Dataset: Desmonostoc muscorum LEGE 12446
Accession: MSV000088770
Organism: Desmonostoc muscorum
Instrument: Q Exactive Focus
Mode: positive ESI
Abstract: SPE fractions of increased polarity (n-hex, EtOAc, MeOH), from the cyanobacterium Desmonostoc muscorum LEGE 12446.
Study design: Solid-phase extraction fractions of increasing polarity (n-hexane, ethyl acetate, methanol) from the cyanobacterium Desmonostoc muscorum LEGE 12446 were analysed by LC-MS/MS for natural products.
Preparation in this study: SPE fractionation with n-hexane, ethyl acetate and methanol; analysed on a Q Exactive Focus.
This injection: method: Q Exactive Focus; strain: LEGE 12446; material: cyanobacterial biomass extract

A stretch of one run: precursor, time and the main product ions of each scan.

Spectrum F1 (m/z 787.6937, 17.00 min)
mz,intensity
787.6934,100
770.6857,4
770.5073,4
769.6809,7
769.4944,9
616.4994,6
615.4961,15
597.4838,8
575.4996,7
448.3621,9
447.3593,41
363.3240,10
196.0067,4
195.0028,80

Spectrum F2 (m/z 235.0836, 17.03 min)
mz,intensity
150.9899,26
132.9794,62
117.9562,14
116.9848,30
114.9691,18
104.9849,28
104.9647,27
102.9693,100
92.9487,22
84.9589,15
74.9384,55
72.9380,18
70.9587,15
57.9358,27

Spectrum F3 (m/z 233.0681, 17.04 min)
mz,intensity
150.9899,18
145.0157,13
132.9795,43
117.9561,16
116.9847,12
104.9850,26
102.9693,100
84.9590,15
75.9462,10
74.9384,17
73.0293,26
72.9591,13
72.9380,9
57.9358,30

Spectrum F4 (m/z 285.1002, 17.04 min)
mz,intensity
161.0267,23
152.9853,35
140.9488,16
136.9905,30
134.9748,57
118.9802,100
116.9847,14
111.9466,16
104.9647,19
94.9441,50
93.9363,74
91.9409,15
77.9416,18
60.9391,14

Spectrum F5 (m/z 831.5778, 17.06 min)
mz,intensity
831.5775,100
554.2848,8
553.2804,31
552.2735,14

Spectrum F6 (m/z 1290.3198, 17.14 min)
mz,intensity
1290.3300,100
1283.7935,9
1283.3029,10
1282.8141,5
445.1202,4
429.0882,6
373.1014,3
372.1014,5
371.1008,12
359.0276,3
357.0680,3
356.0700,4
355.0694,11
299.0601,4

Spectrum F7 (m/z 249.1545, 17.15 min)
mz,intensity
189.0969,5
166.0620,2
165.0607,13
148.0513,4
147.0500,27
129.0396,2
124.0147,4
123.0140,33
119.0190,2
106.0044,13
105.0038,100
87.9941,4
86.9934,31
68.9830,10

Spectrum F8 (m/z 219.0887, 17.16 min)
mz,intensity
177.0420,4
159.0314,22
157.0157,9
135.9562,13
134.9951,23
132.9794,19
117.9460,14
116.9848,100
114.9691,30
99.9357,5
88.9530,5
74.9384,5
57.9359,23
55.9464,9

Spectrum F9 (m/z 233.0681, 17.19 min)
mz,intensity
150.9900,18
145.0157,12
132.9795,42
117.9561,19
116.9848,12
104.9849,31
102.9693,100
84.9590,21
75.9461,13
74.9384,18
73.0293,26
72.9592,15
72.9380,9
57.9358,29

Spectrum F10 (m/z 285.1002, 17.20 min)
mz,intensity
161.0267,20
152.9853,34
140.9489,15
136.9905,29
134.9748,59
118.9802,100
116.9847,15
111.9466,16
104.9647,18
94.9441,53
93.9363,78
91.9409,15
77.9416,17
60.9391,16

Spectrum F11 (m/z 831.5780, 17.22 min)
mz,intensity
831.5771,100
567.6545,1
554.2838,6
553.2804,29
552.2733,14

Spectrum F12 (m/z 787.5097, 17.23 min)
mz,intensity
770.5012,5
769.4979,11
616.4993,8
615.4956,23
614.4803,2
598.4888,3
597.4852,9
576.5065,4
575.5040,9
489.2576,2
447.3606,2
196.0063,3
195.0028,100
176.9924,1

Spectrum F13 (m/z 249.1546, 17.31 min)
mz,intensity
189.0972,4
166.0618,2
165.0607,12
148.0511,4
147.0500,27
129.0398,2
124.0148,5
123.0140,32
119.0190,2
106.0044,13
105.0038,100
87.9940,4
86.9934,37
68.9830,12

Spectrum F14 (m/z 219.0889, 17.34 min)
mz,intensity
159.0313,25
157.0159,8
135.9563,12
134.9951,24
132.9794,20
117.9460,15
116.9848,100
114.9692,27
99.9357,6
88.9530,5
75.9463,4
74.9383,5
57.9358,22
55.9464,8

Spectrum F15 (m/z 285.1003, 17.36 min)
mz,intensity
161.0267,19
152.9852,33
140.9489,16
136.9905,30
134.9748,60
118.9802,100
116.9847,16
111.9466,15
104.9647,17
94.9441,53
93.9363,81
91.9409,16
77.9416,18
60.9391,16

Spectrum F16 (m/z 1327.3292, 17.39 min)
mz,intensity
1327.3354,100
1320.8290,9
1320.3284,10
1319.8195,4
445.1193,6
430.0888,3
429.0882,6
373.1006,4
372.1015,6
371.1008,15
359.0274,3
356.0699,5
355.0693,11
299.0599,4

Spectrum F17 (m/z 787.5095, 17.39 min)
mz,intensity
787.5123,2
770.5024,6
769.4985,13
616.4987,9
615.4960,23
614.4823,4
598.4880,4
597.4852,10
576.5061,3
575.5040,10
433.2322,2
196.0068,2
195.0029,100
176.9922,2

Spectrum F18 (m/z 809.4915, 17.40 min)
mz,intensity
809.4902,100
637.4855,1
634.5129,1
633.5068,2
511.2381,2
479.2133,2
437.2039,3
343.2215,2
216.9853,2
199.9777,1
198.9740,41
90.0549,2
89.9433,5
89.9372,1

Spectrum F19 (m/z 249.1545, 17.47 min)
mz,intensity
189.0967,4
166.0619,2
165.0606,12
148.0513,4
147.0500,26
124.0147,5
123.0140,34
119.0192,2
106.0044,13
105.0037,100
87.9939,4
86.9934,33
69.9838,1
68.9830,10

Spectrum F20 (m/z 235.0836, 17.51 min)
mz,intensity
150.9898,26
132.9794,61
117.9561,16
116.9847,25
114.9691,18
104.9849,28
104.9647,28
102.9693,100
92.9487,17
84.9590,16
74.9384,52
72.9380,19
70.9588,17
57.9358,27

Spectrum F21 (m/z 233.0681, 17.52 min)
mz,intensity
150.9899,13
145.0158,12
132.9794,36
117.9562,15
116.9846,11
104.9849,24
102.9693,100
84.9590,15
75.9462,10
74.9384,16
73.0293,24
72.9592,14
72.9380,9
57.9358,27

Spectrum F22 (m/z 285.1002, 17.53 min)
mz,intensity
161.0266,21
152.9852,33
140.9489,17
136.9905,28
134.9748,57
118.9801,100
116.9847,15
111.9466,18
104.9647,17
94.9441,53
93.9363,80
91.9409,17
77.9416,18
60.9390,15

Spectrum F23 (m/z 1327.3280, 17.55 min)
mz,intensity
1327.3351,100
1320.8282,10
1320.3273,10
1319.8290,5
446.1203,3
445.1190,6
429.0880,7
373.1009,4
372.1012,6
371.1006,15
359.0277,3
356.0700,5
355.0692,12
299.0597,4

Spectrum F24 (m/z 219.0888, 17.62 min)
mz,intensity
177.0419,4
159.0314,22
157.0156,8
135.9563,12
134.9950,25
132.9794,21
117.9460,14
116.9848,100
114.9692,26
99.9356,5
75.9462,5
74.9384,5
57.9358,23
55.9464,8

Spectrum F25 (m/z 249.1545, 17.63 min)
mz,intensity
189.0971,5
166.0617,2
165.0607,12
148.0513,5
147.0500,27
129.0396,2
124.0148,5
123.0140,33
119.0191,2
106.0044,13
105.0038,100
87.9941,4
86.9934,31
68.9830,10

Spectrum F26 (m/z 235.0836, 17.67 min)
mz,intensity
150.9900,22
132.9794,62
116.9847,24
114.9691,17
104.9849,27
104.9647,25
102.9693,100
92.9487,19
84.9590,19
74.9384,52
72.9591,14
72.9380,19
70.9587,14
57.9358,30

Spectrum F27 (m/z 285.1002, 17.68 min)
mz,intensity
161.0267,19
152.9853,33
140.9489,16
136.9904,28
134.9748,61
118.9802,100
116.9847,17
111.9466,16
104.9647,17
94.9441,54
93.9363,80
91.9409,18
77.9416,17
60.9391,17

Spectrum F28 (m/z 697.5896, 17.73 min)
mz,intensity
697.5886,72
629.3705,4
577.5126,1
397.3816,5
311.2956,2
302.2169,18
301.2137,100
175.1475,1
161.1328,1
149.1321,1
147.1163,3
135.1168,2
95.0858,2
71.0860,1

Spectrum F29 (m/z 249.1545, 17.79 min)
mz,intensity
189.0970,3
166.0621,2
165.0607,10
148.0513,3
147.0501,24
129.0396,2
124.0148,4
123.0140,29
119.0193,2
106.0044,13
105.0038,100
87.9940,5
86.9934,39
68.9831,14

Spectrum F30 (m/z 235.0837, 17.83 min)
mz,intensity
150.9899,25
132.9794,67
116.9848,27
114.9691,18
104.9849,28
104.9648,29
102.9693,100
92.9487,19
84.9590,16
74.9384,51
72.9591,15
72.9380,18
70.9587,16
57.9358,31
